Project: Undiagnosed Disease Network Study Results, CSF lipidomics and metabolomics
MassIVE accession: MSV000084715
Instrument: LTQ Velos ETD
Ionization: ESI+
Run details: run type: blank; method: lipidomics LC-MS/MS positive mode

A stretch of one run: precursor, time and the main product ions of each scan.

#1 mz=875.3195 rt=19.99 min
397.134 473
725.574 589
743.511 480
758.934 700
790.335 523
812.280 453
815.695 819
839.138 742
840.784 524
857.155 999

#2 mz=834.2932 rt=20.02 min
429.161 135
430.135 115
431.092 189
503.102 192
504.084 187
505.112 399
727.057 158
742.571 262
743.240 999
817.115 462

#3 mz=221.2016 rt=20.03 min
124.161 75
162.070 63
163.152 129
164.175 121
165.121 44
175.150 177
179.200 164
193.243 165
203.241 999
204.238 241

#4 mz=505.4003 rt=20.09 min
417.351 165
420.282 142
421.082 173
445.136 489
446.138 140
447.255 358
487.235 999
488.212 355
496.842 793
497.472 366

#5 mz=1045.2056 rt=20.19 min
896.069 148
945.151 205
960.935 378
963.941 182
988.168 255
994.617 189
995.220 306
1001.738 149
1011.077 999
1028.985 340

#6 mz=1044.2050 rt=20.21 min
846.110 277
937.188 629
959.323 812
982.253 327
983.867 581
993.045 549
1007.983 355
1009.109 999
1025.763 485
1026.657 490

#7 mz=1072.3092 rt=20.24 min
355.203 371
356.184 155
429.245 65
430.185 108
503.088 71
504.173 257
971.505 55
1022.463 48
1037.554 393
1038.407 999

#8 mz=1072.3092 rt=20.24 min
266.983 206
355.142 459
371.147 204
429.200 441
502.984 366
577.194 203
667.514 113
1024.997 105
1036.577 341
1037.363 999

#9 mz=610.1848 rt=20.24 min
149.045 203
221.085 397
239.096 109
267.000 172
281.052 260
285.011 323
299.063 162
355.071 999
400.986 202
415.038 106

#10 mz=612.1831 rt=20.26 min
149.045 189
221.085 357
223.081 143
281.052 175
285.010 176
287.008 137
355.070 609
356.071 370
357.069 999
402.983 186

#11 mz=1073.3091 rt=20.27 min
357.174 161
429.063 163
430.146 399
505.306 87
520.287 72
577.222 84
993.152 82
1038.912 95
1040.256 999
1044.909 177

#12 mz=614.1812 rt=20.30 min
149.045 189
221.085 234
223.081 261
283.049 178
287.007 197
355.071 184
356.071 265
357.069 999
358.069 445
359.066 566

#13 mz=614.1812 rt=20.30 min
223.162 41
283.073 55
355.101 196
356.129 321
357.112 999
358.079 516
359.085 717
373.231 61
581.187 119
597.126 108

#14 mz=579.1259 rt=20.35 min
221.099 735
223.098 465
355.198 284
357.170 999
416.449 251
417.212 572
491.119 437
518.558 413
521.085 270
571.057 446

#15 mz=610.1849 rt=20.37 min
149.045 139
221.085 318
239.096 94
267.000 117
281.052 210
285.011 210
299.062 129
355.071 999
400.986 158
415.038 101

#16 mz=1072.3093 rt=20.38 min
281.062 98
355.127 504
429.268 107
445.195 124
503.256 180
519.346 132
641.456 69
696.537 121
722.497 101
1037.201 999

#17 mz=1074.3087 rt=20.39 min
430.148 245
431.233 433
446.154 196
447.327 218
503.210 305
578.134 282
1037.303 246
1038.748 219
1039.418 999
1063.634 530

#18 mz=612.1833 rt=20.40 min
149.045 218
221.085 371
281.051 180
285.010 202
287.007 143
355.070 659
356.071 353
357.068 999
402.983 200
417.036 148

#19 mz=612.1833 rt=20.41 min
221.068 39
281.019 35
283.106 42
355.053 588
356.072 359
357.070 999
370.929 30
373.126 66
579.090 88
595.187 59

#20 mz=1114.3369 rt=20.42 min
517.200 435
674.676 325
770.006 362
992.221 523
1024.900 999
1026.211 777
1051.281 589
1054.366 491
1076.987 785
1096.105 366

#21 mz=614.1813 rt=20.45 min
149.045 199
221.085 233
223.081 244
283.049 193
287.007 214
355.070 213
356.071 240
357.068 999
358.069 448
359.066 603

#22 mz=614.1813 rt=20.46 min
221.023 52
283.110 63
355.087 206
356.100 282
357.067 999
358.067 504
359.038 756
373.090 71
580.984 137
597.261 136

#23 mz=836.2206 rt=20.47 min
729.128 69
787.273 41
801.201 121
803.295 42
819.012 999

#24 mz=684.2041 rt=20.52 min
147.066 297
149.045 965
221.085 999
225.043 320
239.096 260
341.019 400
355.071 329
359.030 332
400.986 712
475.004 392

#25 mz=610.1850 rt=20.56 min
149.045 143
221.085 312
239.096 89
267.000 117
281.052 194
285.011 205
299.063 130
355.071 999
400.986 147
415.038 100

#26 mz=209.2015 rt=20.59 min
135.134 71
138.095 80
139.138 450
149.078 622
151.154 90
152.192 475
153.110 150
167.109 325
167.998 86
191.171 999

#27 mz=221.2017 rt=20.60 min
109.151 91
125.080 73
162.134 116
163.107 104
164.205 67
165.151 167
177.154 71
193.163 166
203.194 999
204.213 238

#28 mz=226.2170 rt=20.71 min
123.134 208
141.187 596
150.111 271
166.135 999
167.182 863
168.209 287
169.200 145
180.203 108
208.149 378
209.125 163

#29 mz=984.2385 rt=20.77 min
787.099 81
845.230 43
859.168 45
861.308 43
877.230 364
932.585 35
933.261 253
948.090 103
949.253 999
966.955 65

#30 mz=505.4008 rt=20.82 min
371.294 173
421.044 189
431.275 200
444.992 440
447.174 494
461.105 203
487.556 925
488.356 533
496.896 999
497.509 402

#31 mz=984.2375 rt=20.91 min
877.009 999
899.197 578
921.456 220
923.635 383
926.333 336
933.289 274
940.622 215
948.896 921
949.563 453
966.906 641

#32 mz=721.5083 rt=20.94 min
327.103 394
607.556 378
633.400 523
636.141 482
637.219 368
661.505 999
663.428 712
703.167 366
703.783 495
704.616 735

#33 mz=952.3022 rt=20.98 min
149.045 168
221.085 107
225.045 156
267.000 223
281.052 330
285.010 307
299.062 195
341.018 535
355.070 999
359.029 359

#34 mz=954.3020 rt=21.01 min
355.076 286
356.104 95
357.073 117
429.095 367
430.098 226
431.113 322
445.391 74
889.334 83
890.500 285
891.282 999

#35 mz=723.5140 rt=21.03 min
573.349 80
593.557 101
608.516 71
638.326 90
663.383 773
664.526 999
665.331 154
704.923 132
705.580 959
706.618 739

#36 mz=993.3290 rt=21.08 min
547.256 88
889.382 132
892.482 70
905.188 321
908.301 158
930.074 131
932.965 140
935.312 114
975.618 999
976.775 474

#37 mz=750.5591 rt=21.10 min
663.586 596
665.245 543
689.685 381
690.455 452
691.401 384
692.451 475
714.346 436
731.524 414
732.615 999
733.559 786

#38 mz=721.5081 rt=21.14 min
591.530 263
633.347 364
636.230 756
637.098 241
661.430 999
663.325 655
677.146 246
685.601 373
702.527 263
703.486 951

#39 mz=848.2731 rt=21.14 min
149.045 133
223.064 138
267.000 179
281.052 330
285.010 346
299.062 205
341.019 413
355.071 999
359.029 287
429.090 97

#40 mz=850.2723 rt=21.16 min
281.053 397
285.010 418
299.063 240
341.018 344
343.017 258
355.071 999
356.071 405
357.069 628
359.031 252
361.027 199

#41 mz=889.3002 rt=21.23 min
283.246 144
739.433 155
804.013 256
829.112 325
829.848 282
830.987 329
845.402 268
853.455 234
870.993 999
871.902 782

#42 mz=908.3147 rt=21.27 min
355.004 307
356.036 175
357.039 227
429.039 60
431.048 54
503.097 82
505.075 152
579.182 111
816.395 281
817.191 999

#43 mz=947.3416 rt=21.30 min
859.573 301
862.631 287
886.903 264
887.625 374
888.769 252
889.626 298
911.453 330
928.534 519
929.738 999
930.773 213

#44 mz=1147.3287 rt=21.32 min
355.308 126
356.150 93
429.127 280
430.140 165
431.168 62
505.163 94
873.358 72
1097.189 64
1111.817 159
1113.258 999

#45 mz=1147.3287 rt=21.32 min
267.035 143
355.047 209
429.079 306
430.108 155
504.211 168
874.352 114
1096.607 114
1110.577 126
1111.695 410
1112.399 999

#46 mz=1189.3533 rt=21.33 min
375.207 213
954.422 490
965.541 236
1094.271 539
1101.351 173
1104.708 927
1128.909 238
1171.541 999
1173.138 226

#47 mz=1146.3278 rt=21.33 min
341.069 104
355.043 270
371.201 72
429.146 298
503.202 175
577.164 56
1094.720 85
1095.596 57
1109.625 82
1111.080 999

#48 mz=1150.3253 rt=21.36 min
355.131 156
372.990 113
430.202 86
503.221 136
504.375 150
505.253 111
1099.384 104
1113.740 188
1114.564 290
1115.211 999

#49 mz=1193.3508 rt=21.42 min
572.382 380
828.671 429
971.540 781
1108.046 522
1108.702 999
1111.938 391
1150.989 517
1172.806 733
1175.442 380
1177.258 487

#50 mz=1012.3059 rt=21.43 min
149.045 214
223.064 145
237.080 759
266.999 208
281.051 400
285.010 422
299.062 284
341.018 630
355.070 999
359.029 410

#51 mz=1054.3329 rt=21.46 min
551.198 999
777.162 663
797.437 513
833.040 432
967.424 939
970.063 408
995.708 403
997.364 575
1014.052 440
1018.630 471

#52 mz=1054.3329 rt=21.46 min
502.882 576
706.728 318
825.553 317
864.799 363
886.358 407
966.048 471
969.262 370
992.016 491
1035.924 446
1036.590 999

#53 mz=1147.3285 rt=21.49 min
281.108 216
355.182 169
429.231 230
431.022 229
503.963 202
891.342 196
1097.388 233
1111.942 311
1112.777 472
1113.491 999

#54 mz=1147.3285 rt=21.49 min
356.158 112
370.820 96
429.182 160
430.084 314
503.136 176
520.278 100
1060.665 166
1111.966 999
1112.655 211
1129.034 210

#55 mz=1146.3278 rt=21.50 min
429.329 172
651.343 147
1032.456 119
1057.045 123
1058.365 108
1061.405 309
1085.863 170
1095.289 185
1111.338 999
1128.146 105

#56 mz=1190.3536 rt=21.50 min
784.369 323
856.384 307
1040.090 332
1089.733 501
1091.302 999
1092.091 367
1101.969 428
1148.808 652
1165.372 458
1171.825 659

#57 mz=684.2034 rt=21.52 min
149.045 267
221.085 444
225.044 260
281.052 192
285.011 166
341.019 999
355.071 675
359.030 696
400.986 165
429.090 394

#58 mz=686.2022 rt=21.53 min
149.045 562
221.085 734
341.018 999
342.019 620
343.016 988
355.071 679
357.068 640
359.029 672
361.027 689
431.088 493

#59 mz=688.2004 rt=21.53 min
149.045 457
221.085 419
341.018 413
342.019 499
343.017 999
344.017 498
357.069 732
360.030 335
361.027 691
431.088 348

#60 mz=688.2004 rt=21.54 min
343.024 121
356.099 84
357.079 207
358.074 97
359.057 89
429.124 174
430.162 323
431.140 999
432.113 640
433.056 662

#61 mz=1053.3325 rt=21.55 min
891.023 165
965.233 391
968.154 242
968.906 97
992.520 95
995.175 999
1009.621 100
1011.186 741
1035.909 369
1036.975 110

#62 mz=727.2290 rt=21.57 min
295.216 932
355.261 384
425.324 385
576.606 402
597.286 749
599.290 602
653.694 603
667.579 999
709.579 750
710.693 942

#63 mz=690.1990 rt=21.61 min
223.081 508
343.016 897
344.016 818
345.014 999
357.069 544
358.069 559
359.065 703
361.028 653
363.025 755
433.086 492

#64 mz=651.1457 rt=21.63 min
221.068 775
355.146 863
429.123 439
489.192 999
591.308 787
592.699 364
593.413 453
607.161 354
632.829 525
633.521 921

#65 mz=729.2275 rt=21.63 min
395.344 74
468.892 108
579.105 80
602.304 99
666.572 179
669.172 196
693.126 99
700.535 95
711.503 999
712.604 764

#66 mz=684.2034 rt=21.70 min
149.045 294
221.085 460
225.043 253
281.052 182
285.010 178
341.018 999
355.070 649
359.029 657
400.985 162
429.089 399

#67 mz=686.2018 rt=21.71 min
149.045 486
221.085 617
341.018 869
342.018 498
343.016 999
355.070 524
357.068 666
359.029 659
361.027 668
431.087 422

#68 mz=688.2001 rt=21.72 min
221.085 350
223.081 335
341.018 320
342.020 347
343.016 999
345.016 337
357.068 685
361.027 631
363.025 311
431.089 347

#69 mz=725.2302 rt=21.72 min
471.398 219
579.271 287
640.067 248
643.893 230
665.036 345
665.646 209
706.659 457
707.478 999
708.534 675
716.975 668

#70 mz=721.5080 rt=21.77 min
571.513 229
591.309 295
636.240 686
661.390 999
663.477 828
685.418 467
687.310 259
702.924 551
703.548 709
704.541 320

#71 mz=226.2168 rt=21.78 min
86.112 999
100.134 987
123.071 185
141.111 556
150.129 346
166.083 875
167.160 862
168.203 271
208.166 376
209.258 193

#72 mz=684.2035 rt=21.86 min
149.045 282
221.085 449
225.043 254
281.052 182
285.010 177
341.019 999
355.071 662
359.029 692
400.985 154
429.090 383

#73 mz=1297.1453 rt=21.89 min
1175.080 116
1208.204 34
1249.212 200
1263.043 999
1265.002 188
1281.131 64

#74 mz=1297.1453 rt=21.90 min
1174.155 103
1248.078 227
1262.068 999
1262.976 33
1264.094 165
1280.138 48

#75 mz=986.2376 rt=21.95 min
847.139 110
861.095 196
863.103 135
877.295 112
878.331 220
879.173 999
968.313 42

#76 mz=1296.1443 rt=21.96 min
1173.003 140
1189.081 36
1247.031 242
1261.006 999
1261.961 39
1263.016 181
1279.023 71

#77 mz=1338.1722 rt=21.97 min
655.594 195
981.368 215
1022.351 163
1059.063 203
1209.578 220
1249.614 230
1251.096 999
1253.658 191
1258.285 241
1321.851 286

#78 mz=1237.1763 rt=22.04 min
1027.191 42
1101.175 250
1114.390 36
1115.285 128
1189.119 999
1203.126 674
1205.116 376
1221.166 230

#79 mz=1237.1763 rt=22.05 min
1099.426 46
1100.070 246
1114.097 141
1188.031 999
1202.046 646
1203.401 61
1204.211 298
1220.063 232

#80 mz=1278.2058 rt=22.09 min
777.632 525
898.899 379
969.809 392
1101.143 378
1119.761 595
1129.732 473
1193.992 863
1221.219 505
1261.226 999
1262.016 897

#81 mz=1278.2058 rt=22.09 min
1102.212 866
1193.289 888
1203.032 445
1218.163 605
1220.050 535
1236.630 474
1242.002 501
1246.873 716
1259.830 511
1261.040 999

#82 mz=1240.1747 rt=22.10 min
1103.063 280
1116.076 48
1117.090 170
1190.114 97
1191.079 999
1205.058 709
1206.282 66
1207.118 246
1222.527 77
1223.171 222

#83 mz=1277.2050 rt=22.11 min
936.595 135
1115.390 140
1127.338 312
1189.045 999
1191.764 331
1233.804 192
1239.700 136
1241.287 214
1241.933 199
1258.735 263

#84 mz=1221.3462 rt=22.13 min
341.080 130
355.162 212
429.088 176
430.324 182
431.177 128
503.285 181
505.214 193
1185.962 455
1186.921 973
1187.556 999

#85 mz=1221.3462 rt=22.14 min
342.040 138
355.158 326
356.217 334
372.181 112
429.085 516
430.104 227
503.120 189
1169.833 116
1185.852 566
1186.558 999

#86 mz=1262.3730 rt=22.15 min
853.660 506
1086.864 656
1099.053 329
1101.272 566
1174.372 599
1175.270 999
1214.992 217
1218.980 356
1245.956 632
1247.126 219

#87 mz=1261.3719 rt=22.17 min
687.494 156
965.490 204
995.004 237
1011.154 175
1023.098 130
1053.426 257
1100.433 197
1141.254 169
1173.045 999
1243.054 659

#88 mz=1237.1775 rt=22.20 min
1101.186 249
1115.039 271
1130.351 199
1131.135 611
1189.010 999
1203.085 440
1204.191 59
1205.113 233
1220.330 167
1221.153 431

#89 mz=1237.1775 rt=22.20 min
1099.937 239
1114.245 212
1129.688 174
1130.333 509
1188.127 999
1201.552 92
1202.313 347
1204.155 233
1219.531 88
1220.220 468

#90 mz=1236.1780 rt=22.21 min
1024.879 46
1099.032 220
1113.131 220
1128.941 756
1129.706 54
1186.979 999
1200.975 423
1203.083 171
1218.490 169
1219.097 561

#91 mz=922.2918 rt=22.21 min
149.045 122
223.064 117
267.000 185
281.052 306
285.010 328
299.062 220
341.018 422
355.071 999
359.030 287
429.089 104

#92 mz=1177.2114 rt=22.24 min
953.281 49
967.144 74
1040.430 76
1041.116 208
1054.310 35
1055.247 263
1071.145 128
1129.202 999
1145.075 435
1161.211 426

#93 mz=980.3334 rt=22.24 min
149.045 180
221.084 133
225.045 130
266.999 190
281.052 379
285.010 375
299.062 246
341.018 512
355.070 999
359.029 398

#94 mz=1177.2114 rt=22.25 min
966.195 57
1039.210 73
1040.199 331
1054.172 244
1070.321 133
1128.109 999
1142.455 75
1143.455 102
1144.274 364
1160.129 551

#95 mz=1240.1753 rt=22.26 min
1103.173 299
1117.154 312
1132.348 203
1133.262 440
1190.513 226
1191.165 999
1204.686 285
1205.323 377
1207.318 364
1223.126 722

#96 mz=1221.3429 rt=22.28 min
356.124 186
357.113 158
429.094 235
430.236 202
431.127 142
505.156 194
1132.119 122
1137.734 146
1186.524 237
1187.390 999

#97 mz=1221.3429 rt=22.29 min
281.143 139
307.216 137
325.984 128
354.885 150
430.245 271
503.161 122
1184.553 136
1185.852 999
1186.558 454
1205.239 127

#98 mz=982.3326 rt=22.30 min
355.033 225
356.048 128
357.099 155
429.061 339
430.058 215
431.078 331
444.999 92
505.106 80
890.179 206
891.180 999

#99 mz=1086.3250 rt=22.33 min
833.620 309
998.111 531
1025.889 494
1028.161 323
1051.087 456
1053.185 571
1056.462 440
1068.488 451
1069.115 999
1070.155 926

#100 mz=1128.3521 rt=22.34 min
906.999 238
967.408 267
1040.103 210
1041.218 999
1044.295 479
1055.767 324
1077.371 220
1099.603 213
1111.039 308
1111.830 190
